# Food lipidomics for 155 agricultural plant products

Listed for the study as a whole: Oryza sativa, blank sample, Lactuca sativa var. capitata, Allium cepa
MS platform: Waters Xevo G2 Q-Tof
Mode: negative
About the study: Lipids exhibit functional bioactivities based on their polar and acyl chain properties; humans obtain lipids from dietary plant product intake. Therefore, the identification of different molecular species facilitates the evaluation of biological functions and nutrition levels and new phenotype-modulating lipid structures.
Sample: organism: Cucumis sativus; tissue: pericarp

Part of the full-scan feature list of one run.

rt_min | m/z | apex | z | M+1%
6.46 | 768.673 | 2.7e2 | - | -
6.46 | 758.660 | 2.6e2 | - | -
6.46 | 101.933 | 4.1e2 | - | -
6.46 | 840.649 | 2.5e2 | - | -
6.47 | 106.042 | 1.9e2 | - | -
6.48 | 732.459 | 2.9e2 | - | -
6.48 | 951.512 | 2.0e2 | - | -
6.48 | 871.641 | 3.3e2 | - | -
6.48 | 802.564 | 2.0e2 | - | -
6.49 | 756.446 | 4.3e2 | - | -
6.49 | 322.717 | 3.0e2 | - | -
6.49 | 868.610 | 6.1e2 | - | -
6.49 | 299.205 | 3.4e2 | - | -
6.49 | 758.466 | 2.9e2 | - | -
6.49 | 320.716 | 2.9e2 | - | -
6.50 | 866.673 | 4.2e2 | - | -
6.50 | 873.695 | 3.6e2 | 1 | 54
6.50 | 940.653 | 3.0e2 | - | -
6.50 | 1032.783 | 4.7e2 | - | -
6.50 | 144.880 | 4.0e2 | - | -
6.50 | 428.628 | 2.4e2 | - | -
6.50 | 840.657 | 4.4e2 | - | -
6.50 | 122.034 | 2.8e2 | - | -
6.51 | 672.469 | 6.1e2 | - | -
6.51 | 142.882 | 3.0e2 | - | -
6.51 | 101.937 | 2.1e2 | - | -
6.52 | 954.587 | 3.8e2 | - | -
6.52 | 197.805 | 3.5e2 | - | -
6.52 | 121.038 | 3.1e2 | - | -
6.52 | 875.664 | 3.2e2 | 1 | 56
6.52 | 872.649 | 2.2e2 | - | -
6.52 | 134.036 | 2.1e2 | - | -
6.52 | 698.493 | 2.1e2 | - | -
6.52 | 1002.604 | 2.0e2 | - | -
6.53 | 917.670 | 3.8e2 | 1 | 60
6.53 | 922.650 | 2.8e2 | - | -
6.54 | 867.675 | 2.5e2 | - | -
6.54 | 871.624 | 2.3e2 | - | -
6.54 | 938.549 | 1.9e2 | - | -
6.55 | 955.600 | 2.6e2 | 1 | 54
6.55 | 136.053 | 2.1e2 | - | -
6.57 | 1085.786 | 4.5e2 | - | -
6.57 | 299.202 | 3.4e2 | - | -
6.57 | 754.436 | 2.2e2 | - | -
6.58 | 857.682 | 3.9e2 | - | -
6.58 | 939.647 | 5.2e2 | - | -
6.58 | 732.444 | 4.2e2 | - | -
6.58 | 322.719 | 3.6e2 | - | -
6.60 | 148.052 | 3.0e2 | - | -
6.60 | 134.899 | 2.4e2 | - | -
6.60 | 869.613 | 2.3e2 | - | -
6.60 | 758.465 | 2.1e2 | - | -
6.60 | 954.623 | 2.7e2 | - | -
6.60 | 650.501 | 2.3e2 | - | -
6.60 | 1076.763 | 2.0e2 | - | -
6.60 | 428.631 | 3.1e2 | - | -
6.60 | 1446.940 | 2.5e2 | - | -
6.61 | 670.467 | 4.4e2 | - | -
6.61 | 1057.789 | 2.6e2 | - | -
6.61 | 1032.787 | 6.5e2 | - | -
6.61 | 1466.910 | 2.7e2 | - | -
6.61 | 742.692 | 2.2e2 | - | -
6.62 | 842.673 | 5.6e2 | 1 | 56
6.62 | 696.473 | 4.1e2 | - | -
6.62 | 900.695 | 3.8e2 | - | -
6.62 | 868.605 | 2.9e2 | - | -
6.62 | 650.515 | 2.7e2 | - | -
6.63 | 878.668 | 2.9e2 | - | -
6.63 | 951.516 | 2.8e2 | - | -
6.63 | 1058.825 | 2.4e2 | - | -
6.63 | 187.941 | 2.2e2 | - | -
6.63 | 1417.906 | 5.0e2 | - | -
6.63 | 905.700 | 1.9e2 | - | -
6.63 | 1446.982 | 2.6e2 | - | -
6.63 | 840.564 | 2.0e2 | - | -
6.64 | 672.477 | 4.8e2 | - | -
6.64 | 889.700 | 3.8e2 | - | -
6.64 | 748.485 | 2.0e2 | - | -
6.64 | 877.683 | 5.6e2 | - | -
6.64 | 1031.765 | 4.5e2 | - | -
6.64 | 1057.785 | 3.3e2 | - | -
6.65 | 904.695 | 4.1e2 | - | -
6.65 | 1418.917 | 3.5e2 | - | -
6.65 | 791.427 | 2.2e2 | - | -
6.65 | 171.069 | 2.1e2 | - | -
6.65 | 939.630 | 2.0e2 | - | -
6.65 | 754.443 | 3.8e2 | - | -
6.65 | 142.882 | 2.8e2 | - | -
6.66 | 937.539 | 4.3e2 | - | -
6.66 | 136.049 | 2.4e2 | - | -
6.66 | 136.054 | 2.5e2 | - | -
6.66 | 1417.924 | 2.0e2 | - | -
6.66 | 197.806 | 5.3e2 | - | -
6.66 | 877.668 | 4.0e2 | - | -
6.66 | 148.053 | 2.4e2 | - | -
6.67 | 756.447 | 4.1e2 | - | -
6.67 | 106.038 | 2.3e2 | - | -
6.67 | 872.631 | 2.1e2 | - | -
6.68 | 124.053 | 4.3e2 | - | -
6.68 | 793.391 | 2.6e2 | - | -
